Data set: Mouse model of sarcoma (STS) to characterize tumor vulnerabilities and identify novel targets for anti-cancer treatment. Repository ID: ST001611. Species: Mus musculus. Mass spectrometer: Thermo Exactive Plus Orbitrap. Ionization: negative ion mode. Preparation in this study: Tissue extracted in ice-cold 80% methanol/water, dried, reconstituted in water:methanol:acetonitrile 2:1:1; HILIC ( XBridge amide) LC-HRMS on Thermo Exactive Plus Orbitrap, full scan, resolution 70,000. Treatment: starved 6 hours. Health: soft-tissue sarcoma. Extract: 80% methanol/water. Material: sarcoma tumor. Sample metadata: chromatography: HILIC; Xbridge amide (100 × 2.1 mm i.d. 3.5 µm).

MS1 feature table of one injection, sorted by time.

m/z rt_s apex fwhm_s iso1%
253.050 168 1.2e4 9 -
252.088 170 1.4e4 8 -
115.076 171 6.3e4 15 -
263.140 171 3.4e4 24 -
146.028 171 3.3e4 4 -
174.077 171 1.8e4 13 -
500.278 172 3.0e5 7 26
460.283 172 1.7e5 7 35
199.170 172 1.4e5 6 -
144.067 172 1.0e5 11 -
136.892 172 7.9e4 19 -
180.034 172 6.5e4 15 -
450.299 172 5.8e4 7 -
298.990 172 4.8e4 8 -
504.309 172 4.8e4 12 -
263.059 172 4.6e4 11 -
261.055 172 1.9e4 15 -
140.002 173 6.3e4 7 -
293.055 173 4.0e4 9 -
277.156 173 3.9e4 15 -
116.072 173 3.9e4 21 -
571.290 173 3.6e4 5 -
248.079 173 2.3e4 6 -
508.340 174 2.1e5 7 26
544.317 174 6.8e4 5 -
528.285 174 4.9e4 7 -
201.113 174 3.3e4 13 -
151.051 174 2.3e4 7 -
127.040 174 2.3e4 16 -
228.000 176 1.9e5 14 -
476.278 176 1.9e5 5 14
610.375 176 1.6e5 12 46
269.067 176 1.2e5 14 -
568.363 176 9.3e4 6 -
143.108 176 8.0e4 18 -
254.080 176 7.0e4 13 -
188.093 176 6.2e4 16 -
614.396 176 5.7e4 13 -
506.325 176 4.7e4 7 -
226.013 176 1.8e4 8 -
182.947 176 1.8e4 13 -
206.046 176 1.7e4 18 -
190.072 176 1.6e4 26 -
301.104 177 6.8e4 8 -
297.244 177 6.2e4 6 -
304.098 177 2.1e4 13 -
89.006 178 1.6e5 12 -
101.061 178 5.6e4 23 -
171.066 178 2.7e4 14 -
101.024 179 2.5e5 44 -
142.051 179 2.9e4 19 -
205.160 179 1.7e4 16 -
241.083 180 3.0e5 9 -
89.006 180 2.2e5 14 -
608.357 180 1.8e5 12 28
89.044 180 1.5e5 8 -
89.079 180 9.0e4 19 -
146.983 181 1.6e5 25 -
552.330 181 1.5e5 7 -
88.041 181 9.0e4 18 -
598.373 181 3.3e4 8 -
386.213 183 1.7e5 12 27
582.343 183 1.6e5 7 -
331.115 183 1.1e5 7 -
596.393 183 6.8e4 6 -
127.040 183 5.2e4 7 -
476.278 184 1.7e5 8 -
148.980 184 5.6e4 19 -
197.808 184 3.2e4 14 -
271.228 184 1.9e4 6 -
89.035 186 3.3e5 8 -
167.013 186 1.5e5 31 -
570.378 186 1.3e5 8 -
89.040 186 1.2e5 17 -
540.366 186 9.9e4 7 -
189.040 187 2.4e5 33 -
179.056 187 1.1e5 26 -
784.495 187 5.6e4 7 -
261.128 187 2.7e4 11 -
307.035 188 9.8e4 20 -
206.046 188 7.3e4 5 -
295.067 190 4.8e4 14 -
254.015 191 7.9e4 9 -
89.017 192 3.5e5 28 -
186.046 192 2.1e5 23 -
217.012 192 1.8e5 15 -
89.009 192 1.6e5 20 -
134.895 192 1.5e5 12 -
89.080 192 1.5e5 25 -
243.171 192 1.0e5 17 -
188.093 192 6.5e4 14 -
256.236 192 6.0e4 7 -
816.544 192 2.6e4 7 -
112.988 194 2.2e5 13 -
227.067 194 1.6e5 14 -
155.010 194 1.6e5 12 -
317.099 194 1.4e5 12 -
291.057 194 1.3e5 17 -
229.997 194 8.1e4 21 -
126.905 194 8.0e4 54 -
216.088 194 2.2e4 8 -
212.023 195 1.8e5 11 -
133.051 195 1.2e5 19 -
254.080 195 6.1e4 11 -
304.097 195 2.1e4 5 -
75.009 198 1.7e5 21 -
92.032 198 1.2e5 35 -
180.034 198 1.0e5 17 -
392.120 198 8.1e4 23 -
352.089 198 3.4e4 12 -
210.983 199 7.2e4 21 -
866.559 199 2.8e4 12 -
89.035 200 3.0e5 20 -
100.012 200 7.5e4 16 -
229.033 202 1.9e5 19 -
171.066 202 5.2e4 35 -
311.062 202 5.1e4 12 -
892.575 203 2.3e5 20 70
208.986 203 1.8e5 21 -
140.002 203 1.3e5 24 -
760.496 203 8.8e4 19 50
789.579 203 8.5e4 14 51
842.559 203 5.5e4 18 -
410.130 203 5.0e4 14 -
124.988 204 1.5e5 22 -
117.015 204 1.5e5 12 -
140.986 204 3.8e4 31 -
135.029 205 8.4e4 6 -
190.072 205 4.5e4 27 -
282.055 207 1.4e5 18 20
347.026 207 1.0e5 14 -
145.003 207 3.8e4 13 -
206.046 207 3.7e4 8 -
201.057 207 3.3e4 6 -
205.035 207 3.1e4 8 -
235.109 207 2.7e4 10 -
215.054 207 1.5e4 5 -
183.016 207 1.4e4 10 -
71.015 207 1.2e4 18 -
191.020 208 2.1e5 33 -
83.014 208 1.9e5 14 -
171.027 208 1.5e5 39 -
759.570 208 1.1e5 20 52
868.574 208 8.5e4 21 51
338.073 208 4.9e4 18 -
894.581 208 4.6e4 13 -
391.065 208 3.9e4 15 -
279.233 208 3.1e4 6 -
365.037 208 3.0e4 9 -
133.014 208 2.1e4 8 -
85.030 209 3.0e5 39 -
117.015 209 1.4e5 11 -
254.015 209 1.0e5 17 -
211.022 209 3.5e4 11 -
236.005 209 2.6e4 6 -
217.053 209 2.1e4 10 -
361.114 211 9.5e3 8 -
130.051 212 2.7e5 36 7
117.015 212 1.4e5 8 -
192.023 212 1.7e4 9 -
786.511 213 3.0e5 23 46
229.156 213 1.4e5 11 11
812.549 213 6.8e4 20 45
237.091 213 4.7e4 11 -
201.026 213 4.4e4 10 -
217.003 213 4.3e4 14 -
304.097 213 3.3e4 14 -
96.993 213 3.0e4 16 -
285.023 213 2.0e4 15 -
240.049 213 2.0e4 6 -
86.033 213 1.6e4 6 -
117.929 213 1.2e4 10 -
112.988 214 3.5e5 19 -
112.052 214 2.8e5 57 -
115.004 214 2.7e5 6 -
187.098 214 1.7e5 36 9
130.087 214 7.4e4 61 -
302.052 214 4.7e4 18 -
257.078 214 3.1e4 14 -
216.088 214 3.0e4 12 -
117.055 214 2.0e4 24 -
281.089 214 1.6e4 6 -
864.538 214 1.4e4 14 -
212.023 216 1.6e5 11 -
313.018 216 1.8e4 8 -
583.382 216 1.2e4 5 -
161.046 217 3.1e5 11 -
74.025 217 1.7e5 8 -
178.000 217 2.2e4 38 -
164.021 217 2.2e4 35 -
762.534 217 2.1e4 18 -
201.088 217 1.9e4 9 -
215.165 217 1.6e4 9 -
98.734 217 1.3e4 15 -
156.067 217 1.2e4 28 -
182.032 218 3.2e5 13 7
328.045 218 2.7e5 15 11
143.108 218 1.8e5 16 8
88.041 218 1.6e5 42 -
175.015 218 1.1e5 9 -
257.028 218 1.0e5 15 -
139.026 218 8.3e4 12 -
260.023 218 7.4e4 10 23
309.113 218 6.2e4 14 -
113.036 218 5.3e4 16 -
161.065 218 3.9e4 9 -
285.062 218 3.8e4 16 -
103.004 218 3.5e4 70 -
217.108 218 3.1e4 15 -
158.082 218 3.0e4 10 -
175.013 218 2.9e4 14 -
247.112 218 2.9e4 7 -
300.040 218 2.4e4 10 -
345.023 218 2.4e4 10 -
235.082 218 2.2e4 14 -
324.073 218 2.0e4 15 -
104.035 218 2.0e4 14 -
896.569 218 2.0e4 14 -
176.057 218 1.7e4 18 -
376.071 218 1.7e4 7 -
127.051 218 1.6e4 21 -
186.077 218 1.3e4 20 -
211.001 219 3.7e5 15 -
251.104 219 2.6e5 12 13
217.083 219 2.4e5 16 16
287.052 219 2.2e5 11 14
111.020 219 1.8e5 13 -
221.093 219 1.6e5 12 12
165.005 219 1.6e5 11 -
147.066 219 1.3e5 18 -
290.020 219 1.3e5 10 -
88.004 219 1.3e5 12 -
185.022 219 9.6e4 14 -
98.025 219 9.5e4 20 -
145.051 219 8.6e4 25 -
133.052 219 8.2e4 10 -
320.063 219 7.2e4 19 24
159.030 219 7.0e4 19 -
157.026 219 6.9e4 9 -
322.115 219 6.7e4 14 -
173.082 219 5.8e4 18 -
159.066 219 5.8e4 19 -
144.030 219 5.7e4 24 -
247.014 219 5.4e4 15 -
265.119 219 4.7e4 12 -
142.051 219 4.7e4 18 -
223.076 219 4.5e4 13 -
171.041 219 4.0e4 16 -
259.013 219 3.6e4 7 -
404.193 219 3.5e4 14 -
204.088 219 3.5e4 20 -
215.104 219 3.5e4 14 -
280.068 219 3.4e4 15 -
291.036 219 3.1e4 11 -
73.027 219 3.0e4 11 -
340.104 219 2.8e4 13 -
174.998 219 2.6e4 6 -
375.070 219 2.6e4 6 -
279.135 219 2.5e4 14 -
83.025 219 2.4e4 80 -
84.045 219 2.4e4 11 -
174.948 219 2.3e4 14 -
199.072 219 2.3e4 9 -
129.032 219 2.3e4 15 -
247.094 219 2.2e4 5 -
135.012 219 2.2e4 5 -
106.023 219 2.2e4 17 -
193.036 219 2.0e4 10 -
225.088 219 2.0e4 10 -
308.063 219 1.9e4 6 -
234.158 219 1.9e4 25 -
300.193 219 1.8e4 14 -
268.044 219 1.8e4 11 -
231.099 219 1.7e4 11 -
185.013 219 1.5e4 6 -
90.031 219 1.4e4 19 -
125.900 219 9.4e3 70 -
75.009 221 3.1e5 15 -
157.123 221 1.5e5 129 -
102.020 221 1.4e5 14 -
305.045 221 1.2e5 15 -
173.057 221 1.0e5 14 -
113.025 221 8.5e4 16 -
152.986 221 6.5e4 12 -
315.034 221 5.1e4 12 -
126.020 221 3.9e4 25 -
127.004 221 3.9e4 16 -
310.050 221 3.9e4 26 -
144.067 221 3.2e4 16 -
80.965 221 3.2e4 24 -
215.140 221 3.2e4 14 -
115.040 221 3.1e4 193 -
246.110 221 3.1e4 14 -
292.131 221 3.1e4 15 -
154.016 221 3.0e4 12 -
132.012 221 2.9e4 12 -
174.077 221 2.8e4 12 -
79.957 221 2.8e4 18 -
348.087 221 2.6e4 15 -
351.058 221 2.6e4 6 -
335.135 221 2.6e4 14 -
273.157 221 2.5e4 16 -
298.094 221 2.4e4 10 -
290.115 221 2.3e4 10 -
303.054 221 2.1e4 9 -
152.535 221 2.1e4 14 -
338.089 221 2.0e4 12 -
151.985 221 2.0e4 15 -
213.150 221 1.6e4 11 -
200.020 221 1.5e4 10 -
192.034 221 1.5e4 7 -
94.981 222 2.1e5 11 -
273.042 222 1.2e5 15 -
278.115 222 9.3e4 11 16
203.067 222 8.8e4 14 -
124.007 222 6.3e4 48 -
224.023 222 6.3e4 14 -
342.568 222 5.2e4 19 -
136.033 222 4.6e4 7 -
197.022 222 3.9e4 12 -
357.089 222 3.8e4 24 -
747.568 222 3.6e4 16 -
144.506 222 3.1e4 12 -
129.056 222 2.6e4 29 -
289.037 222 2.3e4 24 -
233.048 222 2.3e4 16 -
281.045 222 2.2e4 14 -
215.092 222 2.0e4 9 -
204.008 222 1.9e4 14 -
96.009 222 1.7e4 10 -
301.057 222 1.7e4 7 -
137.024 222 1.7e4 11 -
373.039 222 1.7e4 7 -
327.085 222 1.6e4 9 -
288.157 222 1.6e4 11 -
165.019 222 1.6e4 12 -
185.057 222 1.6e4 23 -
231.135 223 2.7e5 14 13
145.014 223 2.5e5 34 -
190.036 223 1.6e5 14 -
149.045 223 1.2e5 21 -
147.030 223 1.1e5 24 -
139.001 223 6.6e4 19 -
96.960 223 6.4e4 45 -
283.069 223 5.8e4 11 -
155.046 223 4.7e4 11 -
359.043 223 4.6e4 11 -
116.934 223 4.5e4 227 -
495.119 223 4.0e4 15 -
226.012 223 3.8e4 14 -
148.040 223 3.2e4 40 -
221.067 223 2.9e4 15 -
249.092 223 2.7e4 10 -
189.004 223 2.6e4 10 -
132.067 223 2.5e4 7 -
132.030 223 2.5e4 20 -
203.989 223 2.3e4 92 -
309.077 223 2.3e4 11 -
162.049 223 2.1e4 18 -
117.046 223 2.0e4 11 -
317.099 223 1.9e4 15 -
350.110 223 1.9e4 14 -
297.047 223 1.9e4 19 -
158.046 223 1.9e4 11 -
160.911 223 1.9e4 19 -
327.057 223 1.7e4 21 -
111.508 223 1.7e4 12 -
219.068 223 1.5e4 6 -
205.035 223 1.5e4 32 -
744.500 223 1.4e4 10 -
113.061 223 1.3e4 16 -
162.041 223 1.1e4 11 -
187.072 224 2.5e5 15 -
134.047 224 2.5e5 7 6
838.566 224 2.5e5 34 49
133.052 224 5.3e4 6 -
117.060 224 4.9e4 16 -
163.061 224 4.8e4 18 -
135.990 224 3.9e4 40 -
117.027 224 3.4e4 15 -
272.046 224 2.7e4 16 -
149.987 224 2.3e4 12 -
138.020 224 1.9e4 10 -
163.025 224 1.6e4 12 -
123.056 224 1.5e4 211 -
788.550 226 1.7e5 25 49
78.959 226 5.6e4 62 -
382.276 226 5.4e4 6 -
187.109 226 3.7e4 59 -
319.048 226 3.4e4 12 -
152.019 226 3.2e4 12 -
174.013 226 2.8e4 15 -
281.114 226 2.8e4 14 -
158.912 226 2.3e4 21 -
157.051 226 2.1e4 15 -
212.005 226 2.0e4 15 -
736.495 226 2.0e4 16 -
86.025 226 1.8e4 7 -
205.052 226 1.8e4 11 -
748.574 226 1.7e4 23 -
